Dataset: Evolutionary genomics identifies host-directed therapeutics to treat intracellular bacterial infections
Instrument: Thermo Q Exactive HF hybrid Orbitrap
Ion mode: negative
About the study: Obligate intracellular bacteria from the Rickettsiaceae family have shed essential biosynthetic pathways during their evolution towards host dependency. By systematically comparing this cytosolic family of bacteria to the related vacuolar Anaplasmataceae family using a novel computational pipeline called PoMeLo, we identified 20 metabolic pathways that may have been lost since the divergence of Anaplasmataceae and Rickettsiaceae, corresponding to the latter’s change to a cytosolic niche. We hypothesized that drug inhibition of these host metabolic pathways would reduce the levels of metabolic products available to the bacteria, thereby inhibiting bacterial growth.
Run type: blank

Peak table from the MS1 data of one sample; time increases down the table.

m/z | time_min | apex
609.5582 | 12.26 | 1.9e5
425.3638 | 12.26 | 1.8e5
1312.9341 | 12.26 | 1.8e5
465.3260 | 12.27 | 2.5e5
680.5562 | 12.27 | 2.2e5
382.3776 | 12.27 | 1.4e5
463.3093 | 12.27 | 1.1e5
278.1847 | 12.27 | 1.1e5
1309.9599 | 12.28 | 1.9e5
676.3928 | 12.28 | 1.5e5
396.3928 | 12.28 | 1.3e5
1233.9716 | 12.28 | 2.4e5
1292.0251 | 12.28 | 2.3e5
1310.9375 | 12.28 | 1.9e5
626.5089 | 12.28 | 1.3e5
377.2589 | 12.28 | 1.1e5
493.3650 | 12.28 | 8.1e4
250.1447 | 12.29 | 2.2e5
1247.9263 | 12.29 | 1.6e5
1484.2232 | 12.29 | 1.5e5
1322.0460 | 12.29 | 1.3e5
416.0227 | 12.29 | 1.1e5
339.3268 | 12.30 | 2.4e5
1308.9597 | 12.30 | 2.4e5
383.3168 | 12.30 | 1.3e5
1253.9695 | 12.30 | 1.2e5
1295.0277 | 12.30 | 1.2e5
223.9844 | 12.30 | 2.2e5
1546.2459 | 12.30 | 1.7e5
1234.9751 | 12.30 | 1.7e5
307.1948 | 12.30 | 1.6e5
333.2800 | 12.30 | 1.3e5
255.2410 | 12.30 | 1.2e5
1445.1794 | 12.30 | 1.2e5
1538.1783 | 12.30 | 1.2e5
1145.8861 | 12.30 | 1.2e5
691.5521 | 12.30 | 1.2e5
295.1821 | 12.30 | 1.1e5
1367.0677 | 12.30 | 1.1e5
222.1577 | 12.30 | 8.5e4
1248.9316 | 12.31 | 2.4e5
1486.2249 | 12.31 | 1.6e5
1174.9203 | 12.31 | 1.6e5
1405.0811 | 12.31 | 1.5e5
361.1640 | 12.31 | 1.1e5
623.4883 | 12.31 | 9.8e4
998.0629 | 12.31 | 9.7e4
460.3305 | 12.32 | 2.7e5
581.5272 | 12.32 | 1.8e5
411.3479 | 12.32 | 1.5e5
253.2098 | 12.32 | 1.2e5
893.6831 | 12.32 | 1.1e5
307.1572 | 12.32 | 1.1e5
1230.9813 | 12.33 | 2.7e5
520.4094 | 12.33 | 2.4e5
1321.0463 | 12.33 | 2.1e5
353.2335 | 12.33 | 1.7e5
383.1438 | 12.33 | 1.5e5
388.1616 | 12.33 | 1.2e5
439.3800 | 12.33 | 1.2e5
655.5466 | 12.33 | 1.0e5
247.1702 | 12.33 | 1.0e5
1302.0559 | 12.33 | 9.8e4
435.3422 | 12.33 | 2.2e5
607.4592 | 12.33 | 2.1e5
465.3047 | 12.33 | 2.0e5
1416.1423 | 12.33 | 1.7e5
1545.2478 | 12.33 | 1.5e5
493.3584 | 12.33 | 1.1e5
305.0819 | 12.33 | 9.9e4
221.1179 | 12.33 | 8.0e4
283.2566 | 12.34 | 2.8e5
1401.1321 | 12.34 | 1.3e5
251.2017 | 12.34 | 1.3e5
225.9262 | 12.34 | 1.2e5
877.6661 | 12.34 | 1.1e5
528.4509 | 12.34 | 1.1e5
481.4261 | 12.34 | 9.2e4
1390.1136 | 12.35 | 2.6e5
703.5527 | 12.35 | 2.2e5
383.1745 | 12.35 | 1.0e5
1406.1011 | 12.36 | 2.7e5
239.1286 | 12.36 | 2.5e5
1173.9179 | 12.36 | 2.2e5
1293.0276 | 12.36 | 2.0e5
267.1438 | 12.36 | 1.7e5
309.1532 | 12.36 | 1.5e5
394.1749 | 12.36 | 1.2e5
1128.9134 | 12.36 | 9.0e4
338.2083 | 12.36 | 8.9e4
599.5222 | 12.36 | 8.8e4
327.1905 | 12.36 | 2.1e5
298.2469 | 12.37 | 1.7e5
299.2591 | 12.37 | 1.7e5
1504.2013 | 12.37 | 1.6e5
1519.1669 | 12.37 | 1.6e5
665.3566 | 12.37 | 1.4e5
1175.9202 | 12.37 | 9.5e4
1373.1397 | 12.38 | 3.0e5
235.1211 | 12.38 | 2.6e5
1407.1118 | 12.38 | 2.5e5
1393.0888 | 12.38 | 1.9e5
293.1952 | 12.38 | 1.8e5
1364.0663 | 12.38 | 1.7e5
428.8739 | 12.38 | 1.0e5
337.1847 | 12.38 | 7.8e4
1187.9332 | 12.38 | 2.3e5
397.3322 | 12.38 | 2.2e5
365.3425 | 12.38 | 1.9e5
1216.9662 | 12.38 | 1.6e5
1418.1457 | 12.38 | 1.3e5
778.5962 | 12.38 | 1.2e5
225.1493 | 12.38 | 1.0e5
1442.1754 | 12.39 | 2.4e5
1502.1988 | 12.39 | 1.9e5
540.2634 | 12.39 | 1.7e5
1521.1708 | 12.39 | 1.4e5
463.3096 | 12.39 | 1.2e5
1545.2466 | 12.40 | 1.8e5
257.2394 | 12.40 | 1.6e5
1436.1367 | 12.41 | 2.1e5
411.1652 | 12.41 | 2.0e5
313.1745 | 12.41 | 2.0e5
1231.9824 | 12.41 | 1.8e5
321.1739 | 12.41 | 1.6e5
237.1084 | 12.41 | 1.5e5
439.3793 | 12.41 | 1.3e5
251.2016 | 12.41 | 1.2e5
627.5517 | 12.41 | 9.8e4
409.4053 | 12.41 | 7.6e4
310.1769 | 12.41 | 2.5e5
394.1515 | 12.41 | 2.1e5
241.0195 | 12.41 | 1.7e5
240.9831 | 12.41 | 1.6e5
333.2801 | 12.41 | 1.3e5
379.2796 | 12.41 | 1.1e5
1229.9791 | 12.42 | 2.8e5
415.2088 | 12.42 | 1.4e5
483.1518 | 12.42 | 1.4e5
1073.8484 | 12.42 | 1.2e5
491.2801 | 12.42 | 1.1e5
222.1573 | 12.42 | 9.8e4
223.0279 | 12.42 | 9.1e4
554.2777 | 12.42 | 8.6e4
1215.9657 | 12.43 | 1.9e5
354.2037 | 12.43 | 1.9e5
231.1235 | 12.43 | 1.5e5
383.3170 | 12.43 | 1.4e5
313.2387 | 12.43 | 1.1e5
676.3922 | 12.43 | 9.0e4
368.3615 | 12.44 | 2.0e5
1552.3027 | 12.44 | 2.0e5
1365.0668 | 12.44 | 1.6e5
220.1463 | 12.44 | 1.5e5
519.3489 | 12.44 | 1.4e5
463.3465 | 12.44 | 1.4e5
1478.1316 | 12.44 | 1.2e5
421.2033 | 12.44 | 1.0e5
236.0960 | 12.44 | 1.0e5
507.2453 | 12.44 | 6.5e4
1444.1794 | 12.44 | 2.7e5
1554.3062 | 12.44 | 2.1e5
1544.2432 | 12.44 | 1.5e5
1394.0882 | 12.44 | 1.3e5
1493.0983 | 12.44 | 1.0e5
379.2690 | 12.45 | 1.7e5
1409.1129 | 12.45 | 1.7e5
1506.1773 | 12.45 | 1.5e5
1462.1550 | 12.45 | 1.5e5
508.3751 | 12.45 | 1.4e5
243.9529 | 12.45 | 1.2e5
289.0872 | 12.45 | 1.1e5
675.5216 | 12.45 | 9.1e4
291.1999 | 12.46 | 2.8e5
393.2957 | 12.46 | 2.5e5
528.4510 | 12.46 | 1.7e5
329.1525 | 12.46 | 1.3e5
704.5564 | 12.46 | 1.1e5
221.1179 | 12.46 | 9.6e4
1503.1996 | 12.46 | 1.8e5
276.9531 | 12.46 | 1.7e5
395.2444 | 12.46 | 1.5e5
304.0857 | 12.46 | 1.5e5
1460.1561 | 12.46 | 1.3e5
341.2698 | 12.46 | 1.2e5
1437.1373 | 12.46 | 1.0e5
481.4266 | 12.46 | 8.9e4
430.8707 | 12.46 | 7.6e4
381.2317 | 12.47 | 2.7e5
1408.1115 | 12.47 | 2.5e5
567.2823 | 12.47 | 2.3e5
341.1455 | 12.47 | 1.4e5
323.1689 | 12.47 | 1.3e5
421.2267 | 12.47 | 1.0e5
295.1376 | 12.47 | 7.4e4
1553.3050 | 12.48 | 2.1e5
232.1704 | 12.48 | 1.5e5
297.2798 | 12.48 | 1.3e5
599.5220 | 12.48 | 1.0e5
409.3113 | 12.48 | 6.7e4
